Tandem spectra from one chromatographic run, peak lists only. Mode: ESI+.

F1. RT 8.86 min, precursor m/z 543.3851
peak(90.981, 0.16); peak(135.003, 0.11); peak(148.003, 0.11); peak(284.304, 0.12); peak(289.138, 0.15); peak(305.143, 0.14); peak(311.302, 0.17); peak(325.089, 0.12); peak(343.220, 0.15); peak(382.265, 0.13); peak(404.005, 0.11); peak(432.806, 0.13); peak(480.165, 0.11); peak(543.390, 1.00)

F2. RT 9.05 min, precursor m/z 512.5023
peak(102.094, 0.07); peak(112.060, 0.09); peak(163.044, 0.08); peak(186.057, 0.08); peak(228.232, 0.11); peak(256.264, 0.76); peak(257.267, 0.59); peak(275.273, 0.07); peak(283.264, 1.00); peak(284.266, 0.16); peak(311.293, 0.28); peak(465.108, 0.08); peak(469.413, 0.07); peak(512.504, 0.81)

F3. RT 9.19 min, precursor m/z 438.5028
peak(147.056, 0.06); peak(175.043, 0.06); peak(177.132, 0.07); peak(184.889, 0.09); peak(214.257, 0.09); peak(226.117, 0.06); peak(242.291, 0.10); peak(255.062, 0.06); peak(287.089, 0.06); peak(329.231, 0.06); peak(346.269, 0.07); peak(383.914, 0.06); peak(435.054, 0.07); peak(438.503, 1.00)

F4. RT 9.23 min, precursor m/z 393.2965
peak(95.892, 0.07); peak(119.086, 0.07); peak(149.025, 1.00); peak(150.026, 0.24); peak(158.970, 0.06); peak(223.126, 0.07); peak(227.102, 0.06); peak(279.082, 0.06); peak(281.178, 0.09); peak(321.122, 0.06); peak(349.234, 0.09); peak(391.208, 0.07); peak(391.284, 0.11); peak(393.296, 0.17)

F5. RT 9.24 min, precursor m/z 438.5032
peak(93.077, 0.05); peak(155.997, 0.07); peak(158.967, 0.08); peak(182.058, 0.06); peak(184.893, 0.06); peak(212.260, 0.07); peak(214.254, 0.07); peak(239.132, 0.05); peak(242.284, 0.16); peak(270.279, 0.07); peak(270.313, 0.05); peak(398.243, 0.06); peak(436.922, 0.05); peak(438.502, 1.00)

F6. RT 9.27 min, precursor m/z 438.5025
peak(121.066, 0.05); peak(125.100, 0.07); peak(184.887, 0.05); peak(184.993, 0.05); peak(214.250, 0.11); peak(226.054, 0.05); peak(233.069, 0.05); peak(242.286, 0.05); peak(270.315, 0.06); peak(301.134, 0.05); peak(314.136, 0.05); peak(400.289, 0.05); peak(411.446, 0.05); peak(438.504, 1.00)

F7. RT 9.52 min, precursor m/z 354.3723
peak(85.116, 0.05); peak(90.976, 0.05); peak(139.120, 0.06); peak(172.168, 0.08); peak(185.045, 0.06); peak(186.185, 0.09); peak(211.114, 0.05); peak(230.144, 0.10); peak(251.303, 0.05); peak(284.297, 0.62); peak(285.298, 0.18); peak(312.317, 0.05); peak(312.345, 0.05); peak(354.373, 1.00)

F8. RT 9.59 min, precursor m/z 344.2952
peak(143.091, 0.13); peak(203.067, 0.09); peak(213.164, 0.09); peak(217.162, 0.13); peak(221.105, 0.09); peak(272.198, 0.15); peak(273.169, 0.12); peak(283.216, 0.10); peak(287.153, 0.10); peak(315.148, 0.11); peak(328.297, 0.11); peak(330.276, 0.10); peak(342.263, 0.10); peak(344.294, 1.00)

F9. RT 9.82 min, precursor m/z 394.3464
peak(94.069, 0.01); peak(106.066, 0.01); peak(133.090, 0.01); peak(134.099, 0.13); peak(135.102, 0.01); peak(158.965, 0.01); peak(282.223, 0.01); peak(322.252, 0.02); peak(323.261, 0.03); peak(324.264, 0.01); peak(355.193, 0.01); peak(355.248, 0.01); peak(379.324, 0.01); peak(394.347, 1.00)

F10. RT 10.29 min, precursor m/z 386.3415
peak(121.110, 0.07); peak(177.132, 0.08); peak(221.135, 0.08); peak(226.159, 0.07); peak(227.096, 0.08); peak(230.162, 0.08); peak(272.219, 0.09); peak(299.127, 0.09); peak(299.172, 0.08); peak(329.202, 0.10); peak(370.303, 0.13); peak(371.310, 0.19); peak(384.321, 0.16); peak(386.341, 1.00)

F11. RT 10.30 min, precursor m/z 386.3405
peak(133.060, 0.10); peak(163.080, 0.10); peak(184.891, 0.12); peak(203.064, 0.10); peak(205.007, 0.18); peak(213.089, 0.10); peak(225.138, 0.10); peak(243.127, 0.10); peak(244.023, 0.12); peak(250.189, 0.11); peak(266.106, 0.12); peak(287.130, 0.10); peak(383.443, 0.11); peak(386.344, 1.00)

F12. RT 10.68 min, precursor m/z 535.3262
peak(155.035, 0.12); peak(163.002, 0.13); peak(206.993, 0.13); peak(217.045, 0.12); peak(221.011, 0.11); peak(233.083, 0.13); peak(267.262, 0.11); peak(284.821, 0.11); peak(299.200, 0.10); peak(344.223, 0.10); peak(355.018, 0.12); peak(370.235, 0.10); peak(532.360, 0.10); peak(535.325, 1.00)

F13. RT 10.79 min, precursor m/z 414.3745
peak(78.010, 0.10); peak(91.055, 0.09); peak(123.120, 0.08); peak(147.119, 0.06); peak(212.087, 0.07); peak(233.137, 0.11); peak(298.275, 0.07); peak(299.193, 0.11); peak(315.099, 0.07); peak(327.229, 0.10); peak(347.144, 0.06); peak(386.220, 0.07); peak(412.419, 0.07); peak(414.373, 1.00)

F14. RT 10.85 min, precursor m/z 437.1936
peak(124.124, 0.16); peak(163.001, 0.25); peak(212.147, 0.14); peak(228.107, 0.16); peak(236.056, 0.15); peak(267.870, 0.15); peak(270.303, 0.14); peak(277.220, 0.15); peak(301.177, 0.23); peak(303.117, 0.14); peak(325.215, 0.23); peak(326.205, 0.13); peak(395.322, 0.14); peak(437.197, 1.00)

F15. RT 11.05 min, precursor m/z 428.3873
peak(85.864, 0.04); peak(90.979, 0.08); peak(109.071, 0.05); peak(149.059, 0.04); peak(158.966, 0.06); peak(195.005, 0.05); peak(200.954, 0.04); peak(255.048, 0.05); peak(290.149, 0.04); peak(315.204, 0.04); peak(321.190, 0.05); peak(343.213, 0.05); peak(384.358, 0.04); peak(428.389, 1.00)

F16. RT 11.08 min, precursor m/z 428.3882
peak(90.979, 0.08); peak(129.018, 0.07); peak(145.105, 0.07); peak(155.044, 0.07); peak(158.968, 0.07); peak(191.035, 0.07); peak(195.065, 0.07); peak(250.260, 0.07); peak(255.060, 0.08); peak(258.894, 0.08); peak(293.204, 0.07); peak(315.157, 0.11); peak(399.274, 0.07); peak(428.386, 1.00)

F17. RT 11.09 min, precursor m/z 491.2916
peak(149.097, 0.10); peak(151.116, 0.10); peak(155.032, 0.13); peak(158.968, 0.19); peak(191.066, 0.13); peak(213.875, 0.12); peak(214.047, 0.11); peak(217.091, 0.12); peak(219.058, 0.10); peak(245.076, 0.10); peak(353.029, 0.10); peak(446.366, 0.10); peak(489.295, 0.12); peak(491.293, 1.00)

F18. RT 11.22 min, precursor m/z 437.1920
peak(158.980, 0.10); peak(184.880, 0.09); peak(217.159, 0.10); peak(228.070, 0.11); peak(235.052, 0.10); peak(242.185, 0.09); peak(273.094, 0.12); peak(289.026, 0.12); peak(289.861, 0.10); peak(326.214, 0.11); peak(327.227, 0.31); peak(367.256, 0.11); peak(435.208, 0.09); peak(437.193, 1.00)

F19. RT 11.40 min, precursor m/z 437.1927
peak(132.989, 0.21); peak(162.998, 0.24); peak(202.159, 0.12); peak(231.112, 0.17); peak(233.069, 0.13); peak(233.120, 0.14); peak(236.007, 0.13); peak(241.746, 0.18); peak(255.057, 0.14); peak(261.112, 0.13); peak(301.127, 0.16); peak(327.228, 0.19); peak(420.267, 0.15); peak(437.190, 1.00)

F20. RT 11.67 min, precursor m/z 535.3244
peak(113.142, 0.10); peak(162.933, 0.12); peak(162.997, 0.11); peak(167.036, 0.10); peak(233.042, 0.10); peak(244.111, 0.10); peak(269.927, 0.10); peak(270.947, 0.11); peak(299.127, 0.11); peak(343.818, 0.11); peak(381.798, 0.10); peak(491.312, 0.10); peak(532.410, 0.12); peak(535.325, 1.00)

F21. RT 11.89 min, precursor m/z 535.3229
peak(106.927, 0.11); peak(139.075, 0.09); peak(170.061, 0.10); peak(184.892, 0.09); peak(221.029, 0.10); peak(279.176, 0.09); peak(281.002, 0.10); peak(301.211, 0.15); peak(309.230, 0.11); peak(325.210, 0.14); peak(381.115, 0.10); peak(425.029, 0.09); peak(490.355, 0.09); peak(535.325, 1.00)

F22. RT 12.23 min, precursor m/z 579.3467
peak(133.983, 0.13); peak(172.081, 0.13); peak(174.998, 0.14); peak(175.988, 0.13); peak(191.030, 0.14); peak(233.075, 0.13); peak(233.133, 0.13); peak(245.114, 0.16); peak(319.226, 0.15); peak(327.229, 0.21); peak(333.132, 0.15); peak(445.121, 0.18); peak(451.274, 0.14); peak(579.353, 1.00)

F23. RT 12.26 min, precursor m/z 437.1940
peak(132.988, 0.12); peak(158.974, 0.17); peak(162.999, 0.17); peak(168.158, 0.15); peak(217.053, 0.12); peak(255.050, 0.19); peak(267.079, 0.13); peak(301.137, 0.13); peak(325.215, 0.14); peak(327.231, 0.23); peak(359.160, 0.13); peak(393.228, 0.13); peak(435.330, 0.17); peak(437.194, 1.00)

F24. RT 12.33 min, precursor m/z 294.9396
peak(105.072, 0.14); peak(115.966, 1.00); peak(116.969, 0.13); peak(117.962, 0.55); peak(133.976, 0.17); peak(135.974, 0.22); peak(181.168, 0.21); peak(211.945, 0.23); peak(226.153, 0.13); peak(229.956, 0.23); peak(230.961, 0.21); peak(239.151, 0.15); peak(247.970, 0.16); peak(254.290, 0.23)

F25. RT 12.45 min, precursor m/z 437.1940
peak(90.981, 0.14); peak(158.971, 0.13); peak(163.001, 0.22); peak(163.913, 0.10); peak(184.974, 0.10); peak(193.014, 0.20); peak(195.069, 0.11); peak(204.060, 0.10); peak(205.078, 0.11); peak(325.203, 0.13); peak(327.231, 0.20); peak(366.103, 0.11); peak(435.330, 0.18); peak(437.193, 1.00)

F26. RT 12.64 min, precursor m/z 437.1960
peak(90.978, 0.10); peak(158.969, 0.16); peak(158.996, 0.11); peak(163.001, 0.22); peak(185.019, 0.11); peak(249.000, 0.10); peak(256.072, 0.11); peak(271.082, 0.10); peak(301.181, 0.16); peak(303.131, 0.11); peak(307.075, 0.10); peak(393.121, 0.11); peak(435.335, 0.14); peak(437.195, 1.00)

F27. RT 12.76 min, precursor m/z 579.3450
peak(116.993, 0.11); peak(135.011, 0.18); peak(159.075, 0.11); peak(230.076, 0.10); peak(255.101, 0.13); peak(262.881, 0.21); peak(273.100, 0.10); peak(278.242, 0.10); peak(327.228, 0.14); peak(373.237, 0.12); peak(374.241, 0.12); peak(410.260, 0.11); peak(443.147, 0.14); peak(579.348, 1.00)

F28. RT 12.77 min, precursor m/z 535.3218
peak(148.986, 0.13); peak(163.004, 0.17); peak(175.018, 0.12); peak(184.889, 0.13); peak(186.032, 0.12); peak(226.104, 0.11); peak(231.103, 0.12); peak(263.972, 0.12); peak(267.029, 0.11); peak(301.221, 0.12); peak(309.183, 0.12); peak(315.139, 0.14); peak(398.396, 0.11); peak(535.324, 1.00)

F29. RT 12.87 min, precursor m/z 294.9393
peak(115.966, 1.00); peak(117.962, 0.59); peak(133.976, 0.19); peak(135.971, 0.17); peak(143.968, 0.11); peak(158.967, 0.18); peak(173.029, 0.11); peak(207.081, 0.13); peak(211.945, 0.15); peak(213.949, 0.17); peak(229.952, 0.23); peak(231.954, 0.19); peak(237.126, 0.12); peak(254.282, 0.18)

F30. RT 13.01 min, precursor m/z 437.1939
peak(90.976, 0.11); peak(118.980, 0.09); peak(131.093, 0.13); peak(174.985, 0.11); peak(194.999, 0.09); peak(199.034, 0.10); peak(227.068, 0.10); peak(235.031, 0.11); peak(247.126, 0.11); peak(287.110, 0.10); peak(332.188, 0.10); peak(347.336, 0.10); peak(371.218, 0.10); peak(437.191, 1.00)

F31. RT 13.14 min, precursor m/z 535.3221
peak(111.044, 0.13); peak(134.034, 0.13); peak(158.966, 0.14); peak(163.001, 0.12); peak(202.846, 0.11); peak(233.123, 0.11); peak(252.944, 0.12); peak(255.060, 0.10); peak(278.183, 0.11); peak(302.215, 0.17); peak(339.404, 0.11); peak(343.290, 0.14); peak(449.211, 0.10); peak(535.320, 1.00)

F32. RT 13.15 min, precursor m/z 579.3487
peak(111.006, 0.09); peak(119.092, 0.07); peak(175.000, 0.07); peak(231.058, 0.08); peak(327.225, 0.07); peak(344.226, 0.08); peak(351.236, 0.08); peak(374.240, 0.08); peak(406.224, 0.09); peak(443.153, 0.08); peak(513.115, 0.09); peak(564.477, 0.08); peak(577.323, 0.09); peak(579.345, 1.00)

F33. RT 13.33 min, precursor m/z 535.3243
peak(184.888, 0.12); peak(190.904, 0.10); peak(236.056, 0.10); peak(253.198, 0.12); peak(282.922, 0.12); peak(299.205, 0.10); peak(302.221, 0.11); peak(312.177, 0.10); peak(329.149, 0.11); peak(366.960, 0.10); peak(427.077, 0.10); peak(441.802, 0.13); peak(473.277, 0.10); peak(535.325, 1.00)

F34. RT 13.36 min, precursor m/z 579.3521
peak(90.979, 0.11); peak(172.911, 0.12); peak(241.966, 0.12); peak(246.102, 0.11); peak(247.098, 0.10); peak(255.064, 0.11); peak(260.997, 0.11); peak(278.183, 0.13); peak(278.206, 0.10); peak(328.229, 0.12); peak(344.120, 0.09); peak(413.105, 0.09); peak(443.311, 0.10); peak(579.352, 1.00)

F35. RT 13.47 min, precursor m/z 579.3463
peak(50.995, 0.12); peak(158.968, 0.10); peak(165.112, 0.11); peak(218.083, 0.09); peak(245.067, 0.10); peak(303.156, 0.09); peak(318.701, 0.09); peak(327.227, 0.15); peak(357.215, 0.09); peak(373.230, 0.10); peak(438.190, 0.10); peak(445.058, 0.10); peak(466.047, 0.09); peak(579.347, 1.00)

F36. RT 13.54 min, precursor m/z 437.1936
peak(128.992, 0.09); peak(135.005, 0.10); peak(148.986, 0.11); peak(213.045, 0.11); peak(226.177, 0.08); peak(241.045, 0.09); peak(257.122, 0.09); peak(267.135, 0.10); peak(301.141, 0.13); peak(301.183, 0.08); peak(327.231, 0.18); peak(329.159, 0.11); peak(435.272, 0.09); peak(437.193, 1.00)

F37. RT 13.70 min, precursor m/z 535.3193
peak(70.918, 0.11); peak(158.963, 0.25); peak(208.919, 0.13); peak(260.092, 0.11); peak(263.921, 0.09); peak(307.163, 0.12); peak(325.206, 0.10); peak(347.709, 0.10); peak(368.885, 0.10); peak(401.132, 0.19); peak(410.185, 0.13); peak(471.146, 0.11); peak(492.116, 0.10); peak(535.322, 1.00)

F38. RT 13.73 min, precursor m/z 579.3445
peak(90.978, 0.09); peak(158.963, 0.16); peak(233.081, 0.11); peak(255.058, 0.10); peak(257.074, 0.12); peak(287.160, 0.12); peak(327.226, 0.21); peak(328.230, 0.12); peak(329.245, 0.11); peak(373.062, 0.10); peak(373.234, 0.17); peak(418.248, 0.10); peak(514.850, 0.12); peak(579.350, 1.00)

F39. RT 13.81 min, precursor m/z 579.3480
peak(105.079, 0.11); peak(107.969, 0.14); peak(165.058, 0.12); peak(167.136, 0.13); peak(183.062, 0.12); peak(183.103, 0.15); peak(255.061, 0.16); peak(281.089, 0.18); peak(300.214, 0.12); peak(327.242, 0.14); peak(373.230, 0.16); peak(374.236, 0.13); peak(445.103, 0.11); peak(579.348, 1.00)

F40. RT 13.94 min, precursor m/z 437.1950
peak(90.978, 0.12); peak(124.079, 0.12); peak(146.912, 0.12); peak(158.963, 0.13); peak(177.932, 0.14); peak(184.985, 0.12); peak(198.953, 0.14); peak(231.104, 0.19); peak(233.042, 0.13); peak(236.047, 0.14); peak(327.226, 0.22); peak(369.160, 0.15); peak(435.331, 0.24); peak(437.191, 1.00)

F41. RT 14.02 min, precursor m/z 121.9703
peak(82.941, 0.53); peak(83.063, 0.57); peak(90.983, 0.48); peak(103.958, 0.50); peak(105.960, 0.92); peak(106.069, 0.95); peak(107.061, 1.00); peak(108.072, 0.45); peak(108.097, 0.59); peak(121.969, 0.50)

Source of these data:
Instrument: maXis
Sample: method: C18 reverse phase, positive ESI LC-MS/MS; run type: blank
